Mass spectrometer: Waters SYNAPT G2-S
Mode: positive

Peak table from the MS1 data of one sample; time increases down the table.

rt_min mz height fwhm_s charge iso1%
0.59 187.108 3.9e3 5 - -
0.59 290.124 2.9e3 3 - -
0.59 239.139 2.8e3 3 - -
0.59 156.077 2.6e3 5 - -
0.59 351.176 2.1e3 3 - -
0.59 260.114 2.0e3 3 - -
0.59 393.101 1.8e3 4 - -
0.59 112.076 1.7e3 7 - -
0.59 247.130 1.5e3 3 - -
0.59 278.123 1.5e3 3 - -
0.59 216.098 1.4e3 5 - -
0.59 146.027 1.4e3 4 - -
0.59 176.128 1.4e3 4 - -
0.59 228.097 1.4e3 3 - -
0.59 159.077 7.6e2 7 - -
0.59 333.167 7.3e2 17 - -
0.59 218.103 5.0e2 14 - -
0.59 306.155 5.0e2 8 - -
0.61 123.056 6.9e3 6 - -
0.61 124.087 6.0e3 4 - -
0.61 166.098 4.5e3 4 - -
0.61 231.171 4.0e3 5 - -
0.61 150.078 3.9e3 6 - -
0.61 162.022 3.4e3 3 - -
0.61 194.093 3.3e3 4 - -
0.61 101.060 2.5e3 7 - -
0.61 112.113 2.2e3 3 - -
0.61 183.113 2.2e3 4 - -
0.61 217.068 1.8e3 5 - -
0.61 305.023 1.8e3 5 - -
0.61 291.155 1.7e3 4 - -
0.61 269.112 1.4e3 5 - -
0.61 160.061 1.3e3 8 - -
0.61 242.101 1.3e3 6 - -
0.61 227.065 1.1e3 9 - -
0.61 216.123 9.9e2 4 - -
0.61 126.092 9.8e2 5 - -
0.61 142.087 9.2e2 5 - -
0.61 243.038 8.8e2 5 - -
0.61 192.033 8.7e2 10 - -
0.61 241.032 8.5e2 12 - -
0.61 363.070 8.1e2 6 - -
0.61 140.082 7.8e2 6 - -
0.61 288.119 7.8e2 7 - -
0.61 109.076 6.1e2 4 - -
0.61 303.167 5.6e2 4 - -
0.61 219.098 5.2e2 11 - -
0.61 274.097 4.3e2 7 - -
0.63 189.087 5.0e3 10 1 13
0.63 217.155 4.9e3 5 - -
0.63 353.112 3.5e3 3 - -
0.63 194.044 3.4e3 3 - -
0.63 313.053 2.6e3 4 1 16
0.63 343.063 1.8e3 3 - -
0.63 172.108 1.2e3 3 - -
0.63 200.129 1.0e3 4 - -
0.63 276.119 4.4e2 9 - -
0.63 139.086 3.4e2 8 - -
0.64 152.057 5.2e3 3 - -
0.64 361.172 4.4e3 7 - -
0.64 268.946 4.1e3 6 - -
0.64 252.972 3.6e3 9 - -
0.64 172.060 2.5e3 4 - -
0.64 139.098 2.1e3 5 - -
0.64 273.155 2.0e3 4 - -
0.64 261.145 1.8e3 4 - -
0.64 444.987 1.0e3 7 - -
0.64 236.998 9.7e2 9 - -
0.64 301.041 9.6e2 6 - -
0.64 331.077 5.9e2 6 - -
0.64 243.048 4.2e2 9 - -
0.66 250.038 7.0e3 4 - -
0.66 423.012 6.7e3 3 - -
0.66 393.983 3.8e3 3 - -
0.66 204.033 3.3e3 6 - -
0.66 133.061 3.2e3 4 - -
0.66 615.036 3.1e3 7 - -
0.66 154.098 2.8e3 3 - -
0.66 341.047 2.8e3 6 - -
0.66 139.003 2.2e3 3 - -
0.66 129.019 2.1e3 3 - -
0.66 111.008 1.9e3 3 - -
0.66 389.020 1.7e3 7 - -
0.66 232.028 1.4e3 6 - -
0.66 438.980 1.3e3 7 - -
0.66 358.114 1.2e3 6 - -
0.66 158.028 9.2e2 5 - -
0.66 437.972 8.0e2 6 - -
0.68 213.087 6.7e3 5 - -
0.68 269.125 5.6e3 3 - -
0.68 245.077 5.1e3 6 - -
0.68 171.077 3.9e3 7 - -
0.68 157.097 2.3e3 4 - -
0.68 151.050 2.1e3 6 - -
0.68 195.076 1.7e3 9 - -
0.68 214.071 1.3e3 5 - -
0.68 148.040 1.2e3 8 - -
0.68 129.066 1.1e3 14 - -
0.68 256.093 7.3e2 9 - -
0.68 148.097 5.1e2 14 - -
